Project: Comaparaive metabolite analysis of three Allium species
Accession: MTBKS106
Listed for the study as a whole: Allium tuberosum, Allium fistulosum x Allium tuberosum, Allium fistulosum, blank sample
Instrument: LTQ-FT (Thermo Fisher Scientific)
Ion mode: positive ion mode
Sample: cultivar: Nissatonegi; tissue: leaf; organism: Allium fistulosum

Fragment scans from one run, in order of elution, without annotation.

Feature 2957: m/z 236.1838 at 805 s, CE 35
151.045:106 166.096:999 221.187:45

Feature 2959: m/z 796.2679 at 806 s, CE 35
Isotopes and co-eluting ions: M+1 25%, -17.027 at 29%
264.999:503 307.223:689 364.376:415 438.669:305 454.519:429 455.201:256 510.522:194 595.031:169 628.828:731 635.952:307 682.610:150 722.510:423 742.950:368 744.434:494 751.116:999 759.862:714 760.712:556 777.778:186

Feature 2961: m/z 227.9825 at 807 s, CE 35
112.053:12 153.847:13 155.974:28 166.058:58 167.183:11 179.999:31 182.118:92 184.058:49 186.965:999 190.000:14 199.962:19 205.084:47 207.080:48 210.072:85 210.953:24 212.049:25 215.970:11 219.107:17

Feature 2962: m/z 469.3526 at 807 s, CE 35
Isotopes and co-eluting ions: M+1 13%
251.211:256 337.240:205 348.188:163 351.022:999 353.089:316 390.309:154 423.001:582 424.109:428 424.861:162 428.144:401 432.405:218 440.750:269 450.733:408 451.353:418 452.975:329 453.675:606 455.173:378 459.745:158

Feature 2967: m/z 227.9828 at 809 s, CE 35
88.082:48 102.117:75 109.118:20 130.081:21 156.064:30 165.975:68 168.037:33 171.899:23 181.944:196 184.161:137 185.232:21 187.080:999 189.966:31 200.086:60 204.900:57 209.190:110 210.216:131 211.099:35

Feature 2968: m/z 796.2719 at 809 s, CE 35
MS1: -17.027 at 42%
246.975:171 360.854:162 364.964:345 396.696:106 454.702:234 509.302:196 536.758:369 570.750:114 601.712:77 627.525:123 628.507:116 646.835:80 656.107:230 758.723:193 760.495:999 761.216:495 774.337:384 777.744:125

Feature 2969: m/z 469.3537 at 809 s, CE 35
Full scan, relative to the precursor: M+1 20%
307.037:461 316.081:142 351.016:999 362.321:192 365.125:156 377.107:157 380.227:266 382.342:156 385.234:143 423.185:415 423.994:405 428.134:458 442.243:308 445.756:218 450.898:514 452.298:367 453.519:248 455.269:170

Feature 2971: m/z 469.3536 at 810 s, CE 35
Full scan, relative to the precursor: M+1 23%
223.050:65 251.075:196 306.988:106 340.288:87 350.999:999 377.158:116 382.449:81 411.075:65 422.748:175 423.486:99 424.194:81 424.901:70 427.742:156 431.700:73 451.131:292 452.804:234 454.077:188 455.028:92

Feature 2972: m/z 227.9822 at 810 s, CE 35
102.131:46 116.127:26 135.148:16 154.871:12 155.987:34 166.094:65 177.211:21 179.985:26 182.106:154 184.143:39 186.901:999 191.100:23 199.145:17 200.058:38 204.820:55 206.947:12 210.177:119

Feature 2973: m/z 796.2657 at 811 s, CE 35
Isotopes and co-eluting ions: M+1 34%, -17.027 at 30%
255.000:230 364.791:519 402.838:253 461.381:923 496.589:324 517.112:405 584.300:411 609.564:194 616.937:266 628.457:799 646.105:387 675.491:481 680.822:999 722.463:350 749.693:303 756.144:376 773.286:517 780.851:693

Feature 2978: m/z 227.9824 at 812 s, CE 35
111.102:17 112.038:23 116.137:44 158.168:36 165.053:19 166.127:55 168.955:19 181.827:187 183.890:100 185.065:18 187.074:999 189.887:35 193.004:32 200.019:51 205.066:51 207.142:35 209.845:113 219.089:28

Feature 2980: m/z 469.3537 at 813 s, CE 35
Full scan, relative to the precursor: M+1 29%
198.816:100 223.259:185 351.034:566 356.313:111 362.821:171 380.463:103 393.379:90 396.868:165 422.896:178 424.040:337 427.515:117 432.960:89 441.980:126 446.052:165 451.036:999 452.113:213 453.810:500 460.953:121

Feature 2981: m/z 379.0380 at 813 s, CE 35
309.984:325 311.012:999 337.828:11

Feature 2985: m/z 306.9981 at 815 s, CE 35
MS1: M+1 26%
218.163:11 261.103:62 265.936:999 275.895:13 278.902:16 283.020:27 283.725:47 289.123:79

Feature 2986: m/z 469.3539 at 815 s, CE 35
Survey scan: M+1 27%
307.244:121 339.955:154 351.046:166 353.269:188 376.843:117 378.979:90 394.089:159 410.910:164 413.100:98 417.837:90 422.862:158 424.134:329 428.115:91 441.992:197 450.903:999 452.211:99 453.139:210 453.866:197

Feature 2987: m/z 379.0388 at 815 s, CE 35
310.119:430 311.014:999

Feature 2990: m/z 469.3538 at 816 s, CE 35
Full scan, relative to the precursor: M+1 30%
235.182:94 307.129:404 337.288:110 363.012:305 377.119:87 393.957:154 409.040:121 423.074:187 424.320:228 428.133:243 433.055:122 446.084:163 447.259:85 450.963:999 452.227:196 453.068:178 453.876:86 460.239:143

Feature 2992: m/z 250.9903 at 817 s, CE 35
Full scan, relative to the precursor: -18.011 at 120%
174.199:50 180.003:25 205.030:38 206.196:12 207.052:24 209.077:68 210.030:43 223.085:57 226.924:29 228.012:13 233.069:318 234.889:999 236.003:21 241.094:13 243.103:25

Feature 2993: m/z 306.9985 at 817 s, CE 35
260.111:13 261.013:104 265.965:999 275.882:15 279.058:17 280.136:19 289.167:62

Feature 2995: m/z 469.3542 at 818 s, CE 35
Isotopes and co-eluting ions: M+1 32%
306.992:59 338.767:80 353.225:74 366.805:86 376.832:67 378.174:110 388.279:64 409.187:131 411.297:61 424.181:270 433.255:85 440.525:64 441.295:60 450.934:999 452.211:101 453.309:164 453.994:68 454.845:67

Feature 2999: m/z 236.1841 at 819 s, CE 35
166.097:999 221.176:38

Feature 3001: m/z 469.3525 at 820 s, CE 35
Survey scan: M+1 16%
307.263:85 325.122:71 337.108:134 348.979:126 363.027:81 377.186:190 409.000:109 421.936:87 423.026:133 424.100:147 427.891:94 432.666:73 442.081:104 445.778:83 450.984:999 453.305:204 456.436:56 460.207:57

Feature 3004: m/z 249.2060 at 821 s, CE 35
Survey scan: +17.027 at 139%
86.094:58 100.974:48 115.043:330 117.040:119 173.050:999 175.127:60 192.930:24 203.035:72 205.015:70 207.964:14 217.054:19 221.117:19 230.950:99 233.044:51 240.126:23 243.161:15

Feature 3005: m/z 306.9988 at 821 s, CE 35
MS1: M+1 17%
171.919:13 201.058:13 222.954:16 245.169:17 260.236:34 261.080:274 263.037:36 265.865:999 275.976:24 276.930:14 278.726:59 280.060:25 282.848:19 283.793:72 289.116:111 291.938:12

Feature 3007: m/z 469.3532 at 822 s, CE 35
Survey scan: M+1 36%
306.880:126 340.085:81 354.671:55 363.280:180 366.761:66 371.004:47 378.133:61 385.016:159 390.966:54 409.051:119 417.734:53 422.346:64 423.509:91 424.233:78 428.098:61 451.082:999 451.870:88 453.792:72

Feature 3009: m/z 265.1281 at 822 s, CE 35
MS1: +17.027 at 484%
190.996:81 202.196:26 209.135:59 219.122:38 219.864:24 221.111:118 222.082:21 235.065:26 235.886:17 237.019:39 238.029:73 238.960:19 246.934:162 248.976:999 250.013:209 250.993:37 252.012:21 261.038:24

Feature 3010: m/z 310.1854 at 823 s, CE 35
103.108:39 114.087:78 175.055:43 176.985:46 202.094:90 204.026:183 208.019:47 209.136:53 213.157:32 244.114:221 245.002:45 246.048:560 247.136:90 267.900:329 268.964:62 282.011:999 291.702:49 301.097:58

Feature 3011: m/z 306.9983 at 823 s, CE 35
172.073:13 244.058:13 261.144:182 262.957:19 265.891:999 276.183:22 277.086:22 278.925:42 289.120:136 291.042:14

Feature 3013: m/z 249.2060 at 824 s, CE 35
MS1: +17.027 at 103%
101.121:65 117.134:151 133.070:21 134.939:10 159.110:10 173.092:999 174.999:123 193.081:28 203.005:20 204.976:52 208.138:16 221.022:24 227.117:12 231.059:138 232.228:18 233.027:59 240.088:23

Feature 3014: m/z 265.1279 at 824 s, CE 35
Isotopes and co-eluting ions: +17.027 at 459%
191.074:67 192.171:17 194.216:14 213.810:44 219.088:52 219.978:25 221.238:59 223.092:17 236.963:20 238.027:20 239.003:30 247.176:78 248.988:999 250.091:122 251.119:34 253.716:17 256.941:31 260.957:21

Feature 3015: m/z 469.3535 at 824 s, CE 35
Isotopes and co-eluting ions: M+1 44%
306.078:94 307.051:121 315.134:75 319.122:148 353.210:58 363.305:112 366.774:102 382.121:99 408.926:71 423.271:213 423.955:124 428.068:86 450.951:999 451.735:187 452.885:62 453.836:280 455.106:181 460.148:70

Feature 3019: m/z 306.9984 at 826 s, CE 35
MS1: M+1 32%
172.091:11 205.012:14 216.976:23 241.007:12 259.969:17 261.011:87 262.947:24 265.935:999 275.700:13 276.301:10 278.881:20 289.046:83 291.037:12

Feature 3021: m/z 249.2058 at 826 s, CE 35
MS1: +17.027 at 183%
101.114:48 115.123:370 117.148:170 173.102:999 175.077:159 176.127:49 203.016:179 204.080:57 205.014:304 207.160:38 208.077:77 209.058:43 221.061:127 230.997:311 231.942:61 232.913:157 234.009:67 234.760:50

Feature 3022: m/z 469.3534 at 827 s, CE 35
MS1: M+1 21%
321.123:70 340.089:162 351.082:180 376.996:200 379.023:100 382.229:67 409.764:77 412.119:114 423.047:195 423.961:140 425.010:87 433.231:146 442.092:136 442.995:108 446.024:83 450.933:999 452.110:210 454.069:141

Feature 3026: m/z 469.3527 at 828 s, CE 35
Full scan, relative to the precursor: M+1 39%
251.187:165 307.000:262 337.852:220 348.255:189 353.093:472 377.086:213 409.014:214 411.196:244 423.048:195 424.077:494 424.927:167 440.289:188 441.964:261 451.068:999 452.105:271 452.968:211 453.815:293 457.776:244

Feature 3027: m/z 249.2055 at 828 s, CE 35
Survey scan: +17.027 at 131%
115.053:453 117.062:156 133.002:37 159.134:29 173.188:999 175.179:85 191.032:27 193.138:46 203.007:52 205.081:116 206.032:21 206.833:22 207.874:20 220.788:89 230.965:149 232.227:24 233.041:74 239.868:34

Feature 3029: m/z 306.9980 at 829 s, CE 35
217.127:10 241.013:10 260.121:10 261.157:49 263.028:18 265.858:999 276.047:17 278.973:14 283.088:25 283.696:41 288.315:19 289.203:53

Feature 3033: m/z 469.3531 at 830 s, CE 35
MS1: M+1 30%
307.227:329 321.682:254 334.976:279 336.896:451 340.196:502 352.963:274 355.115:267 382.290:250 405.302:267 422.944:296 424.199:904 425.225:347 433.339:319 436.846:239 451.293:999 453.124:398 454.007:613 455.138:468

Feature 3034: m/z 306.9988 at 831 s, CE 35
205.154:20 217.055:14 241.017:15 247.189:11 260.288:15 261.084:46 265.852:999 276.025:15 276.965:12 278.811:31 283.203:34 283.815:41 289.089:47

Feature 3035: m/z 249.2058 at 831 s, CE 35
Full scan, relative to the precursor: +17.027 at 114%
101.092:94 115.069:298 117.081:142 159.062:13 173.129:999 175.033:100 191.022:20 193.062:20 203.007:36 205.062:74 206.078:13 208.911:15 221.014:61 223.017:23 231.074:88 232.168:14 232.944:67 233.775:23

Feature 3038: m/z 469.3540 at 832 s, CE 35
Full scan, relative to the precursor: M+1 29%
251.038:102 253.052:122 307.174:207 323.078:151 350.965:152 376.864:292 379.013:291 381.925:99 422.918:610 423.861:715 427.910:288 441.785:370 447.156:148 450.995:999 451.992:371 452.979:479 453.895:188 455.552:191

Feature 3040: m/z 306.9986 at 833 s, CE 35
205.126:31 216.977:53 241.027:19 259.014:10 261.086:32 262.944:15 265.912:999 276.059:12 277.040:18 283.169:49 283.907:29 289.122:47

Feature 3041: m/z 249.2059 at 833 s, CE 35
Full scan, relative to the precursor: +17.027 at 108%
115.087:371 158.943:40 173.066:999 175.049:172 193.040:106 203.050:233 205.072:265 205.995:53 208.042:32 208.978:30 217.204:31 220.969:178 222.008:29 223.168:49 225.776:44 231.020:277 232.923:330 239.975:42

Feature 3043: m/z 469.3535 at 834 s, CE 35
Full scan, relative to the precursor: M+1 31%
306.966:215 321.149:423 342.699:330 364.868:258 376.929:260 379.169:257 380.958:171 383.224:296 409.352:227 414.815:183 423.016:872 424.230:438 428.011:361 451.100:999 452.057:290 453.351:604 454.492:598 456.414:155

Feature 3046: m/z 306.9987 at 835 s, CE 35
205.122:15 217.120:18 241.058:15 249.054:11 260.100:12 261.052:33 262.972:11 265.870:999 276.030:11 289.096:42

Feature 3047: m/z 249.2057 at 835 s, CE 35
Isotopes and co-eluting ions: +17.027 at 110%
86.106:106 115.090:395 116.972:149 173.100:999 175.017:57 191.137:21 193.071:60 202.954:101 205.065:206 207.952:56 217.157:44 220.881:104 231.005:269 232.040:35 233.022:188 234.177:31 235.002:36 243.104:23

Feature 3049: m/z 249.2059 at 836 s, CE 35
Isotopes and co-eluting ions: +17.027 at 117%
115.017:225 163.172:30 172.978:999 189.105:71 193.017:178 203.072:319 205.074:383 206.057:33 206.970:35 207.901:85 221.089:112 223.081:73 231.080:312 232.249:60 233.036:360 234.203:67 234.935:30 239.239:68

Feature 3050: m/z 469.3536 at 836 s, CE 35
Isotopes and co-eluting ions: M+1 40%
269.053:273 297.180:507 307.121:495 320.250:315 337.115:242 339.920:392 353.078:562 371.894:273 390.096:402 423.119:999 423.981:788 428.167:355 438.698:328 450.915:995 452.051:990 452.935:372 453.967:477 457.145:944

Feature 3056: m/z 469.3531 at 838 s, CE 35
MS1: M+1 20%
321.132:208 335.043:669 350.028:187 351.009:167 377.184:208 395.193:260 407.231:284 411.346:183 423.067:880 423.960:526 425.345:250 427.903:549 434.297:243 447.070:243 451.232:788 453.127:918 453.917:999 454.867:317

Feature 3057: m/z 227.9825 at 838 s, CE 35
86.108:23 111.859:19 128.055:17 138.127:19 151.198:23 156.173:17 166.218:70 182.079:161 184.029:43 186.976:999 193.972:15 198.085:15 200.138:25 204.899:88 209.260:89 210.171:142 211.137:35 212.142:31

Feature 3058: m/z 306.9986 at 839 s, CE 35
261.106:26 265.851:999 275.982:10 282.793:13 288.970:30

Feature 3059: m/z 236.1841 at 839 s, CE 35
151.182:80 166.089:999 221.238:34

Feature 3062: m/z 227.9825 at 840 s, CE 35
88.089:87 109.059:28 155.957:90 166.089:142 182.036:151 184.046:86 185.086:28 186.964:999 194.201:25 195.178:25 196.189:43 197.234:44 199.194:51 200.200:82 204.952:64 206.892:35 210.171:190 218.905:64

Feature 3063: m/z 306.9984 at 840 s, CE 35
205.056:14 217.111:12 241.073:15 260.276:12 261.121:28 262.854:10 265.838:999 278.734:12 282.852:18 289.212:35

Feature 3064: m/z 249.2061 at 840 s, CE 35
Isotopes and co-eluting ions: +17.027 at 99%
101.105:61 114.981:393 117.034:114 159.122:18 173.167:999 174.915:96 191.207:18 193.075:18 203.144:27 204.987:44 205.935:12 220.993:16 230.998:120 232.271:12 233.091:60 240.231:13

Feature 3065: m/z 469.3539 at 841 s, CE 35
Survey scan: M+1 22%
223.172:297 307.038:310 335.065:721 353.042:256 354.269:430 363.223:287 377.032:293 394.035:337 395.027:432 422.971:598 425.241:294 427.173:339 428.014:294 450.698:594 451.501:759 452.834:999 454.003:458 461.193:266

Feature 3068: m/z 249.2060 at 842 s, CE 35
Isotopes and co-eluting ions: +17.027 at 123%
117.053:136 173.066:999 175.119:100 191.094:15 193.054:21 203.168:31 204.987:54 207.987:10 221.105:26 222.981:12 231.032:107 233.109:44 240.184:20

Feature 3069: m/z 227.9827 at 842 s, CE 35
88.042:20 101.997:18 112.054:28 130.161:34 155.983:27 166.150:73 181.914:158 184.105:52 187.010:999 190.957:23 199.958:53 205.047:49 207.160:62 210.073:151 211.259:31 213.090:21 218.266:22 219.274:26

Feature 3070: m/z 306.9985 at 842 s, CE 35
205.074:12 217.024:16 241.041:16 260.150:11 261.076:38 265.886:999 289.114:26

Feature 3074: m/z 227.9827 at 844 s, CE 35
95.124:57 97.128:21 102.132:76 155.990:44 165.186:44 166.021:90 181.116:25 181.954:174 183.945:57 186.906:999 191.188:42 200.073:65 205.190:47 207.937:28 210.109:286 211.093:42 212.081:20 219.272:126

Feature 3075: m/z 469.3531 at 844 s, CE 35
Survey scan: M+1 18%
221.173:240 307.183:263 334.687:325 351.010:319 363.156:209 378.189:331 412.307:321 423.280:419 424.131:810 434.313:206 441.128:249 442.700:445 445.854:448 451.271:611 453.036:340 453.821:999 454.812:233 457.314:302

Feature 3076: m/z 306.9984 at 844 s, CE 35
261.099:16 265.876:999 289.134:17

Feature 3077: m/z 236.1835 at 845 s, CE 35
86.098:502 151.013:68 166.081:999 221.172:23

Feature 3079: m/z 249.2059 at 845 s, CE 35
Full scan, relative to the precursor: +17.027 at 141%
117.070:107 173.120:999 175.026:91 190.982:12 193.237:20 202.939:15 205.010:52 207.204:13 221.057:12 223.101:12 226.009:14 230.944:90 232.995:32

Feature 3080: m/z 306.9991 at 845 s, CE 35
205.049:11 260.114:11 261.059:34 265.885:999 288.998:36

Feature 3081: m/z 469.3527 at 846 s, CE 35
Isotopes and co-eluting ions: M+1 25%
303.192:136 306.723:439 320.270:194 335.218:676 340.053:159 351.075:269 352.903:276 354.071:153 377.186:214 408.212:263 423.999:385 428.340:187 433.950:134 446.128:300 451.040:999 452.150:274 452.941:326 453.887:402

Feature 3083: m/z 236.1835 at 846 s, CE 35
151.114:77 166.166:999 221.193:26

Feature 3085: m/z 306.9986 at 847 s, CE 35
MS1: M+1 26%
260.261:13 261.047:58 263.098:12 265.906:999 275.952:11 277.002:12 278.863:18 282.918:20 283.749:52 288.226:13 289.160:41

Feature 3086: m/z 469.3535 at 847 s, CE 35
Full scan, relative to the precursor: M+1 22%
289.211:277 318.187:375 335.028:999 354.279:386 357.359:219 382.895:237 395.062:301 422.791:371 427.760:426 428.678:265 437.393:198 441.863:215 442.940:336 445.743:315 450.924:667 453.069:819 454.121:452 465.840:207

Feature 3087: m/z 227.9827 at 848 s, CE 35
88.113:82 112.134:23 116.126:18 148.976:17 165.182:45 166.066:86 167.971:20 182.082:126 184.227:23 186.956:999 189.990:21 200.154:50 205.060:48 209.140:62 210.145:206 211.099:53 211.985:26 218.786:31

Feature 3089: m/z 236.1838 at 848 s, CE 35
151.040:97 166.119:999 221.086:34

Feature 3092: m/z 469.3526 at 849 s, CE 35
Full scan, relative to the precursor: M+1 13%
203.107:280 319.153:252 325.157:252 335.094:783 376.944:476 387.837:326 408.810:237 410.074:316 422.869:310 423.933:456 425.093:972 427.899:850 430.715:268 441.971:425 451.180:999 452.858:416 454.006:703 460.371:675

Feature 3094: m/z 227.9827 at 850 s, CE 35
88.011:22 109.088:18 111.893:23 135.022:15 155.977:68 165.048:49 166.103:79 182.091:100 184.158:45 186.938:999 191.237:15 201.163:30 204.968:72 207.191:16 210.107:184 211.046:40 212.098:23 212.920:13

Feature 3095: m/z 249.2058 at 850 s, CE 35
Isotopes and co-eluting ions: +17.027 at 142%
86.089:88 101.111:51 115.079:350 117.007:165 133.135:33 173.085:999 175.001:39 193.218:45 203.002:91 205.071:356 206.101:76 207.072:30 208.052:55 220.971:137 223.003:36 231.053:215 233.002:248 234.007:73
